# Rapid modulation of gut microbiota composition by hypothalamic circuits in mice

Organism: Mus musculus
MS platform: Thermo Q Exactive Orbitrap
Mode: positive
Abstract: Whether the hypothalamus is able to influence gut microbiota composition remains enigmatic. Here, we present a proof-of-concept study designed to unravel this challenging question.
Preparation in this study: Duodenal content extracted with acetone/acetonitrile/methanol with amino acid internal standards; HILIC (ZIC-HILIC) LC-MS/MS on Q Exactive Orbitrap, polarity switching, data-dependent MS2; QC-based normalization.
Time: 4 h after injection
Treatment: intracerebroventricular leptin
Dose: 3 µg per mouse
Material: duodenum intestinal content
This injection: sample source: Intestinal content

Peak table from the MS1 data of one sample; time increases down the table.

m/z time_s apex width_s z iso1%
131.1203 1153 2.8e4 16 - -
198.0873 1153 2.7e4 64 - -
160.1081 1153 2.6e4 51 - -
174.1125 1156 3.3e4 434 - -
135.0916 1156 3.2e4 219 - -
83.0402 1159 1.3e5 83 - -
190.9792 1159 5.6e4 19 - -
184.1081 1159 3.7e4 142 - -
658.5393 1159 3.7e4 116 - -
227.9160 1159 3.0e4 48 - -
144.1495 1162 7.9e4 13 - -
117.1386 1162 3.2e4 29 - -
295.2264 1169 3.1e4 67 - -
95.0565 1169 2.8e4 93 - -
174.9533 1169 2.7e4 42 - -
100.0757 1172 1.7e6 22 - -
107.9668 1172 8.9e5 196 - -
171.1491 1172 4.1e5 800 - -
161.1648 1172 1.4e5 19 - -
115.0726 1172 3.8e4 64 - -
250.9027 1172 3.4e4 80 - -
230.9149 1172 3.2e4 122 - -
202.1438 1172 3.1e4 90 - -
113.1073 1172 2.6e4 51 - -
208.9183 1175 7.5e4 99 - -
199.9172 1175 3.1e4 132 - -
83.0698 1175 2.7e4 51 - -
121.9744 1178 5.1e4 206 - -
181.0144 1178 3.5e4 174 - -
110.0714 1182 3.3e4 64 - -
137.0458 1185 1.5e6 35 - -
88.0757 1185 1.1e6 177 - -
72.0809 1185 4.0e5 35 - -
69.0449 1185 1.6e5 665 - -
172.1331 1185 4.6e4 125 - -
112.0394 1185 3.2e4 112 - -
663.5737 1185 3.0e4 129 - -
506.4926 1185 2.9e4 109 - -
114.1025 1188 3.9e5 16 - -
132.1261 1188 2.0e5 16 - -
610.5403 1188 1.1e5 617 - -
153.1109 1188 9.4e4 16 - -
216.1066 1188 6.7e4 13 - -
90.0942 1188 3.6e4 19 - -
538.5187 1188 3.1e4 508 - -
144.1383 1188 2.7e4 306 - -
400.3205 1188 2.7e4 42 - -
60.0559 1188 2.7e4 16 - -
122.0681 1188 2.6e4 32 - -
100.0505 1191 5.1e4 640 - -
61.0399 1194 3.1e5 55 - -
90.9767 1194 1.4e5 206 - -
156.1383 1194 7.2e4 659 - -
373.3137 1194 4.1e4 264 - -
250.9722 1194 3.4e4 61 - -
218.9810 1194 3.1e4 42 - -
144.9821 1198 1.2e6 55 - -
182.9851 1198 1.1e6 168 - -
130.1590 1198 9.4e5 119 - -
83.0579 1198 4.0e5 71 - -
148.9934 1198 3.4e5 148 - -
123.9408 1198 1.9e5 180 - -
192.9444 1198 1.8e5 158 - -
165.9254 1198 9.0e4 158 - -
277.9217 1198 4.7e4 96 - -
95.0571 1198 4.1e4 94 - -
369.2630 1198 3.4e4 444 - -
167.9224 1198 3.2e4 112 - -
132.0031 1198 3.0e4 61 - -
267.9625 1198 2.9e4 83 - -
198.0041 1198 2.9e4 23 - -
214.1185 1198 2.8e4 212 - -
181.8993 1198 2.8e4 125 - -
198.0874 1198 2.7e4 23 - -
330.2787 1198 2.7e4 45 - -
243.9414 1198 2.6e4 80 - -
110.0600 1201 1.1e5 126 - -
113.0840 1201 1.1e5 16 - -
134.0689 1201 8.2e4 13 - -
136.0870 1201 7.5e4 19 - -
388.3053 1201 5.0e4 395 - -
134.0634 1201 3.9e4 341 - -
95.0635 1201 2.9e4 42 - -
128.1433 1201 2.6e4 61 - -
188.1757 1204 1.2e6 16 1 8
168.1230 1204 1.5e5 595 - -
634.5403 1204 1.3e5 525 - -
112.0829 1204 6.8e4 13 - -
137.0458 1207 1.4e6 19 - -
104.0706 1207 9.1e5 55 - -
103.1230 1207 7.5e5 13 - -
150.1278 1211 3.0e4 672 - -
159.0764 1211 2.7e4 39 - -
181.9881 1220 2.0e5 26 - -
159.1492 1223 1.8e5 16 - -
196.0039 1223 5.5e4 32 - -
255.9439 1223 4.5e4 32 - -
83.0692 1223 2.8e4 16 - -
186.1237 1223 2.6e4 145 - -
193.9737 1227 2.8e5 45 - -
114.0628 1227 1.8e5 16 - -
186.0186 1227 1.2e5 45 - -
210.9637 1227 9.6e4 61 - -
213.0181 1227 8.7e4 36 - -
171.0056 1227 7.5e4 39 - -
142.0975 1227 5.8e4 36 - -
237.9246 1227 4.2e4 65 - -
222.9985 1227 3.6e4 45 - -
174.1601 1227 3.3e4 23 - -
165.1122 1227 3.1e4 52 - -
212.9793 1227 2.7e4 20 - -
200.0342 1227 2.6e4 36 - -
181.0284 1230 7.8e5 39 1 8
79.9898 1230 5.6e5 71 - -
208.0393 1230 5.3e5 39 1 7
227.0337 1230 2.1e5 32 - -
122.5470 1230 1.3e5 39 - -
186.0073 1230 1.2e5 32 - -
296.9704 1230 9.8e4 26 - -
251.9901 1230 7.4e4 55 - -
140.0015 1230 7.4e4 42 - -
312.9427 1230 7.2e4 45 - -
207.9893 1230 6.7e4 55 - -
662.5716 1230 5.8e4 511 - -
222.0549 1230 5.8e4 42 - -
244.0351 1230 4.2e4 61 - -
200.0231 1230 4.1e4 36 - -
295.2265 1230 3.8e4 87 - -
137.1034 1230 3.7e4 20 - -
148.0426 1230 3.5e4 119 - -
168.0654 1230 3.2e4 61 - -
310.9860 1230 3.1e4 20 - -
353.2681 1230 3.0e4 119 - -
234.9498 1230 2.9e4 16 - -
225.0294 1233 3.7e5 48 1 6
83.0580 1233 3.2e5 55 - -
102.0339 1233 1.9e5 42 - -
129.1385 1233 1.2e5 20 - -
139.0179 1233 8.4e4 45 - -
313.9605 1233 6.3e4 42 - -
203.0087 1233 4.9e4 65 - -
183.9448 1233 4.0e4 42 - -
227.9538 1233 3.2e4 61 - -
323.9311 1233 3.0e4 16 - -
84.9594 1233 2.7e4 20 - -
144.9821 1237 1.2e6 32 - -
184.0029 1237 2.8e5 52 - -
125.9859 1237 2.7e5 42 - -
83.0405 1237 1.3e5 74 - -
268.9803 1237 8.4e4 61 - -
220.9344 1237 7.5e4 48 - -
81.0253 1237 3.8e4 261 - -
198.0105 1237 3.7e4 23 - -
158.1539 1237 3.5e4 277 - -
522.5154 1243 2.7e4 52 - -
238.0991 1246 6.4e4 476 - -
310.3100 1246 3.9e4 119 - -
329.9329 1246 2.8e4 39 - -
173.1285 1246 2.7e4 35 - -
285.9123 1246 2.6e4 26 - -
115.0695 1249 1.1e6 45 - -
268.1038 1249 9.1e5 890 - -
141.1134 1249 4.8e5 16 - -
114.0623 1249 2.0e5 65 - -
241.9613 1249 5.2e4 77 - -
224.9713 1249 3.7e4 55 - -
658.5393 1249 3.4e4 77 - -
132.0970 1249 3.1e4 26 - -
312.9312 1249 2.7e4 26 - -
210.1236 1249 2.6e4 32 - -
151.0965 1253 1.6e5 566 - -
178.1226 1253 6.1e4 569 - -
635.5437 1253 5.4e4 422 - -
396.3105 1253 4.5e4 235 - -
83.0694 1256 3.0e4 29 - -
282.1193 1256 2.8e4 148 - -
251.1852 1256 2.7e4 26 - -
116.0706 1262 1.7e6 19 - -
83.0398 1262 1.3e5 61 - -
137.0458 1269 1.6e6 58 - -
130.1590 1269 9.1e5 32 - -
141.1134 1269 4.9e5 29 - -
83.0811 1269 1.2e5 32 - -
114.0996 1269 5.6e4 29 - -
186.0761 1269 2.9e4 231 - -
424.3053 1269 2.9e4 81 - -
121.0841 1272 3.7e4 148 - -
171.1128 1272 3.4e4 338 - -
156.1019 1272 3.2e4 261 - -
175.1164 1272 2.7e4 51 - -
81.0647 1275 3.2e4 65 - -
110.0600 1285 1.0e5 26 - -
137.1034 1285 3.2e4 55 - -
106.0394 1285 2.8e4 35 - -
112.0394 1285 2.7e4 45 - -
137.0458 1288 1.4e6 35 - -
155.0750 1288 3.2e4 16 - -
114.0332 1291 6.3e4 109 - -
72.0809 1301 1.2e6 13 1 4
79.9898 1301 5.5e5 42 - -
141.1134 1304 4.3e5 22 - -
114.0345 1304 5.6e4 64 - -
159.1240 1304 2.7e4 42 - -
114.0625 1307 1.8e5 81 - -
111.0897 1307 6.1e4 26 - -
104.0706 1310 6.5e5 19 - -
83.0581 1310 3.3e5 42 - -
85.0761 1310 3.4e4 280 - -
424.3053 1310 2.7e4 26 - -
144.9821 1314 1.2e6 23 - -
130.1590 1314 8.5e5 29 - -
174.9533 1314 3.0e4 174 - -
104.0706 1323 7.7e5 13 - -
96.0444 1323 1.8e5 592 - -
139.0947 1323 7.0e4 13 - -
124.0393 1323 3.5e4 524 - -
179.1179 1323 3.4e4 241 - -
142.9386 1323 3.4e4 174 - -
126.1277 1323 3.0e4 242 - -
130.0651 1323 2.6e4 16 - -
79.9898 1327 5.2e5 16 - -
110.0600 1327 1.2e5 84 - -
636.5548 1327 4.2e4 483 - -
115.0698 1330 8.8e5 13 - -
155.9738 1330 4.2e4 332 - -
114.0624 1333 1.9e5 71 - -
227.9255 1336 3.6e4 174 - -
132.0032 1336 3.3e4 154 - -
239.1486 1336 3.1e4 22 - -
160.1080 1336 2.6e4 84 - -
115.0695 1340 1.2e6 174 - -
141.1134 1340 4.6e5 61 - -
209.9459 1340 1.5e5 614 - -
638.5718 1340 8.6e4 293 - -
348.3104 1340 5.4e4 470 - -
267.9625 1340 3.9e4 200 - -
140.1070 1340 3.7e4 74 - -
506.4927 1340 3.3e4 110 - -
243.0020 1340 2.6e4 84 - -
137.0458 1343 1.5e6 64 - -
130.1590 1343 8.8e5 29 - -
154.9901 1343 7.0e4 502 - -
295.2265 1343 3.6e4 219 - -
213.1233 1343 3.6e4 273 - -
223.9616 1343 3.4e4 492 - -
152.0541 1343 3.4e4 80 - -
161.1284 1343 3.0e4 32 - -
216.0066 1343 2.7e4 84 - -
83.0398 1346 1.3e5 71 - -
137.1035 1346 2.7e4 51 - -
88.0757 1352 9.8e5 103 - -
208.1192 1352 3.3e4 286 - -
172.0967 1352 3.2e4 152 - -
236.9069 1352 2.7e4 106 - -
195.0055 1352 2.7e4 151 - -
142.0975 1352 2.5e4 77 - -
61.0287 1356 3.0e5 71 - -
426.3210 1356 7.4e4 415 - -
175.1164 1356 3.6e4 84 - -
250.9723 1356 3.5e4 109 - -
215.9797 1356 3.5e4 61 - -
192.0768 1356 3.2e4 148 - -
198.0042 1356 3.0e4 126 - -
208.1332 1356 2.7e4 93 - -
77.0364 1356 2.7e4 35 - -
353.2681 1356 2.7e4 51 - -
95.0635 1359 2.8e4 51 - -
146.0600 1359 2.8e4 177 - -
125.1073 1362 6.4e4 434 - -
182.1387 1362 2.7e4 51 - -
79.9898 1365 5.5e5 32 - -
197.0008 1365 4.3e5 566 - -
114.0730 1365 3.8e4 154 - -
114.0741 1365 3.5e4 55 - -
658.5393 1365 2.7e4 193 - -
326.3049 1365 2.7e4 77 - -
202.1438 1372 2.9e4 186 - -
116.0706 1375 1.5e6 13 - -
144.9821 1375 1.3e6 16 - -
130.1590 1375 9.0e5 32 - -
118.0862 1378 1.7e6 29 - -
89.0791 1378 5.1e4 476 - -
218.9810 1378 3.5e4 109 - -
663.5741 1378 2.9e4 138 - -
191.9281 1378 2.8e4 32 - -
104.0706 1381 1.0e6 145 - -
114.0623 1397 1.8e5 84 - -
83.0400 1397 1.2e5 77 - -
175.9542 1397 8.4e4 138 - -
84.0663 1397 3.8e4 48 - -
424.3053 1397 3.4e4 276 - -
293.8956 1397 3.3e4 80 - -
134.9664 1397 2.6e4 58 - -
137.0458 1401 1.4e6 29 - -
88.0757 1404 8.6e5 19 - -
181.8993 1404 3.4e4 161 - -
135.0916 1404 3.2e4 209 - -
96.9218 1404 2.7e4 164 - -
142.9480 1407 8.8e4 177 - -
150.0583 1410 6.1e5 74 - -
155.0751 1410 2.7e4 74 - -
173.1284 1417 2.9e4 32 - -
83.0630 1420 3.2e5 32 - -
75.0917 1420 3.5e4 35 - -
174.9567 1423 2.9e4 96 - -
184.9855 1426 7.4e5 55 1 4
199.0012 1426 2.8e5 61 1 8
139.9878 1426 2.8e5 58 - -
226.0119 1426 2.5e5 45 - -
201.9756 1426 2.0e5 77 - -
181.0144 1426 1.1e5 96 - -
228.0074 1426 8.2e4 64 - -
203.9711 1426 7.2e4 64 - -
131.5335 1426 5.4e4 32 - -
211.9464 1426 4.7e4 64 - -
183.0099 1426 4.5e4 58 - -
111.0202 1426 3.8e4 42 - -
182.0222 1426 3.2e4 48 - -
116.0706 1430 1.7e6 13 - -
88.0757 1430 9.6e5 206 - -
141.9833 1430 9.3e4 58 - -
180.0871 1430 4.4e4 173 - -
112.0393 1430 3.8e4 280 - -
188.9784 1430 3.6e4 61 - -
110.0714 1430 2.6e4 77 - -
115.0726 1430 2.6e4 42 - -
79.9898 1433 5.2e5 87 - -
114.0626 1433 1.6e5 87 - -
114.0985 1433 5.7e4 61 - -
639.5744 1433 4.1e4 254 - -
143.9585 1433 2.9e4 48 - -
114.0741 1433 2.6e4 42 - -
244.9974 1439 3.6e4 112 - -
150.0914 1439 2.7e4 157 - -
192.0767 1439 2.6e4 29 - -
243.0020 1442 1.1e5 61 - -
137.0458 1446 1.5e6 29 - -
141.1134 1446 4.7e5 350 - -
215.9837 1446 5.1e4 61 - -
190.1073 1449 3.8e4 496 - -
199.1077 1449 3.7e4 135 - -
476.3059 1449 3.0e4 45 - -
390.2998 1449 2.8e4 93 - -
126.1277 1449 2.6e4 148 - -
137.1035 1449 2.6e4 67 - -
219.1127 1449 2.6e4 93 - -
217.9794 1452 3.1e4 132 - -
114.0344 1458 5.0e4 26 - -
144.9821 1465 1.3e6 35 - -
110.0600 1465 1.2e5 209 - -
376.3413 1465 3.7e4 180 - -
438.3208 1465 3.2e4 427 - -
150.0583 1468 6.0e5 68 - -
83.0810 1468 1.3e5 58 - -
227.9255 1468 4.2e4 199 - -
61.0399 1471 3.1e5 280 - -
135.0028 1471 6.1e4 238 - -
142.9385 1471 3.3e4 206 - -
352.2960 1471 2.9e4 70 - -
115.0695 1484 1.2e6 186 - -
74.0601 1484 9.5e5 58 - -
114.0624 1484 1.7e5 61 - -
118.0662 1484 1.3e5 13 - -
114.0335 1484 6.2e4 138 - -
189.1022 1484 3.0e4 29 - -
175.0866 1484 2.8e4 35 - -
83.0404 1487 1.4e5 51 - -
225.2072 1487 1.0e5 71 - -
84.0663 1487 5.0e4 29 - -
144.9821 1490 1.3e6 13 - -
83.0396 1490 1.3e5 38 - -
353.2682 1490 2.9e4 161 - -
172.1080 1494 2.7e4 399 - -
130.1590 1497 1.0e6 161 - -
114.0995 1497 5.0e4 61 - -
156.0655 1497 4.8e4 643 - -
156.1019 1497 3.1e4 215 - -
373.3138 1497 3.1e4 170 - -
266.8767 1497 3.1e4 38 - -
115.1229 1497 2.7e4 45 - -
198.0042 1503 2.8e4 48 - -
144.9821 1506 1.5e6 19 - -
141.9581 1506 7.5e4 283 - -
142.0264 1506 2.7e4 157 - -
195.9934 1510 5.6e4 90 - -
132.0032 1510 3.7e4 71 - -
330.2787 1510 3.5e4 386 - -
267.1716 1510 3.0e4 303 - -
392.3155 1510 2.9e4 129 - -
135.0916 1510 2.8e4 142 - -
195.0055 1510 2.8e4 93 - -
130.0651 1510 2.7e4 29 - -
102.0914 1513 4.2e5 145 - -
61.0399 1513 2.6e5 26 - -
226.9360 1513 5.6e4 132 - -
146.0600 1513 2.6e4 100 - -
114.0628 1516 1.5e5 16 - -
138.9953 1516 8.8e4 263 - -
90.0942 1516 3.3e4 23 - -
144.9821 1523 1.6e6 13 - -
